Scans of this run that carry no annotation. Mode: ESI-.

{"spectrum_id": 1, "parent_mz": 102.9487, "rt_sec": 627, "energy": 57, "ms2": [[68.480, 56], [87.435, 60], [87.925, 100]]}

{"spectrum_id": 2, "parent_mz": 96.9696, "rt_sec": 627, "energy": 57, "ms2": [[78.959, 100], [96.970, 12]]}

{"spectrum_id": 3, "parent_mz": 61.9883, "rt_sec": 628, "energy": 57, "ms2": [[61.988, 100]]}

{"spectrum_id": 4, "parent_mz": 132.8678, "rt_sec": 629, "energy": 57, "ms2": [[71.014, 14], [102.875, 8], [115.003, 17], [132.868, 100]]}

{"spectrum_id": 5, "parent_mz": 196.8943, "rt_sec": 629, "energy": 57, "ms2": [[78.959, 100], [152.905, 88], [196.894, 6]]}

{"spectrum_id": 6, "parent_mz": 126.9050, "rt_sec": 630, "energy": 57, "ms2": [[73.019, 1], [126.905, 100]]}

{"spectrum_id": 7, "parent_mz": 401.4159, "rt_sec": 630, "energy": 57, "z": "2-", "ms2": [[78.959, 47], [107.036, 8], [134.047, 100], [306.410, 10], [322.407, 5], [331.411, 5], [382.749, 17], [414.739, 5], [478.772, 12], [496.789, 5]]}

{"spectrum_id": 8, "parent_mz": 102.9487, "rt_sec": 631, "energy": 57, "ms2": [[56.669, 47], [57.034, 54], [57.354, 47], [87.925, 100], [95.290, 46]]}

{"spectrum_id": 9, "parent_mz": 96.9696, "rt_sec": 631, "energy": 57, "ms2": [[78.959, 100], [96.970, 12]]}

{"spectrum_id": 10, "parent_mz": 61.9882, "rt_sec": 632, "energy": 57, "ms2": [[61.988, 100]]}

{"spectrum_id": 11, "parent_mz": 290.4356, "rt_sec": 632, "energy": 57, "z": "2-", "ms2": [[52.243, 9], [69.978, 8], [78.959, 100], [79.491, 8], [91.418, 8], [111.020, 9], [131.999, 10], [144.715, 8], [247.859, 9], [256.885, 10], [372.343, 10]]}

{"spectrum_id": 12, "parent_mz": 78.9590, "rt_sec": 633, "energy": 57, "ms2": [[62.964, 1], [78.959, 100]]}

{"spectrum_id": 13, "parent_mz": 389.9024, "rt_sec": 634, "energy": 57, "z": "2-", "ms2": [[62.658, 14], [78.959, 99], [102.232, 14], [110.036, 17], [111.020, 100], [132.710, 18], [261.400, 15], [272.125, 14], [278.091, 15], [294.896, 22], [382.751, 33], [451.505, 19], [478.773, 17], [647.818, 17], [735.213, 15]]}

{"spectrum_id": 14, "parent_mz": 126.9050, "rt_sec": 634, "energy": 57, "ms2": [[80.086, 1], [92.984, 1], [101.856, 1], [126.905, 100]]}

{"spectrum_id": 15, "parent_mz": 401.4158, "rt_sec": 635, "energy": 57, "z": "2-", "ms2": [[78.959, 50], [107.036, 12], [134.047, 100], [306.409, 8], [315.415, 6], [331.410, 5], [382.750, 19], [478.773, 9], [496.786, 8]]}

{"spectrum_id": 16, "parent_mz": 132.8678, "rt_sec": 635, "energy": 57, "ms2": [[71.014, 14], [115.004, 19], [119.926, 6], [132.868, 100]]}

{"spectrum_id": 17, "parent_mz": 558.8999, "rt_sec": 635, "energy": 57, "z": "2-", "ms2": [[78.959, 79], [134.047, 5], [247.857, 8], [292.813, 7], [309.814, 17], [310.822, 34], [324.801, 75], [324.845, 4], [558.900, 100]]}

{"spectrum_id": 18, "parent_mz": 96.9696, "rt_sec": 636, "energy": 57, "ms2": [[78.959, 100], [96.970, 13]]}

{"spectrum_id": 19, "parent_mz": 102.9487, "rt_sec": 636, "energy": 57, "ms2": [[67.188, 91], [68.427, 95], [68.960, 83], [72.140, 84], [74.303, 75], [84.241, 89], [85.825, 81], [87.926, 100], [92.627, 76]]}

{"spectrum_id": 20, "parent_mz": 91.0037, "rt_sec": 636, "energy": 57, "ms2": [[77.720, 100]]}

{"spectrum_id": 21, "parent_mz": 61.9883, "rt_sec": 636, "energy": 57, "ms2": [[61.988, 100]]}

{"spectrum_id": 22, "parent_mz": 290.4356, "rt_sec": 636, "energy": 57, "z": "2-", "ms2": [[50.383, 6], [53.082, 5], [62.506, 5], [76.935, 6], [78.959, 100], [83.987, 5], [136.701, 6], [247.857, 9], [324.800, 12], [338.416, 6], [477.615, 7], [535.874, 9]]}

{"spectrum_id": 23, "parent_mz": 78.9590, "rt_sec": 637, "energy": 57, "ms2": [[58.051, 1], [62.964, 1], [78.959, 100]]}

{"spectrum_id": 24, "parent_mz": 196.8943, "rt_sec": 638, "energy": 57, "ms2": [[78.959, 100], [152.904, 86], [196.895, 7]]}

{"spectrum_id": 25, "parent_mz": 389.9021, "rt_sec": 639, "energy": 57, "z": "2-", "ms2": [[78.959, 100], [89.015, 7], [111.020, 68], [121.004, 7], [137.598, 7], [282.398, 15], [294.897, 16], [382.751, 15], [473.561, 8], [474.382, 8], [478.771, 13], [601.460, 8], [616.924, 8], [640.587, 9]]}

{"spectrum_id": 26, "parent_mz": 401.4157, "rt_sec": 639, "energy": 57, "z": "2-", "ms2": [[78.959, 49], [107.036, 8], [134.047, 100], [306.411, 12], [382.751, 17], [478.773, 12], [496.780, 7]]}

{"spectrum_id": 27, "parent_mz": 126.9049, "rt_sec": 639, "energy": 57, "ms2": [[56.951, 1], [126.905, 100]]}

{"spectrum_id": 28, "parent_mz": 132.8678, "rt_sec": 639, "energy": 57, "ms2": [[71.014, 10], [85.868, 6], [115.004, 14], [132.868, 100]]}

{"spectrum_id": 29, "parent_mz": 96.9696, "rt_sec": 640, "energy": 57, "ms2": [[78.959, 100], [96.970, 12]]}

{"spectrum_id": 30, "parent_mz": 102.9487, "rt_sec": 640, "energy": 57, "ms2": [[50.416, 39], [75.065, 39], [87.902, 39], [87.925, 100]]}

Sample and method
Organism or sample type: Homo sapiens
MS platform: Thermo Q Exactive HF hybrid Orbitrap
Preparation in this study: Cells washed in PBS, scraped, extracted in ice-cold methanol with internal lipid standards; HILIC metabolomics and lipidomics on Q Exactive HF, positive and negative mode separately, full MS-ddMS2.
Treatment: mock infection (DMEM only)
Material: A549 cells
Time: 4 days
Strain: A549
Run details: genotype: Human
Title: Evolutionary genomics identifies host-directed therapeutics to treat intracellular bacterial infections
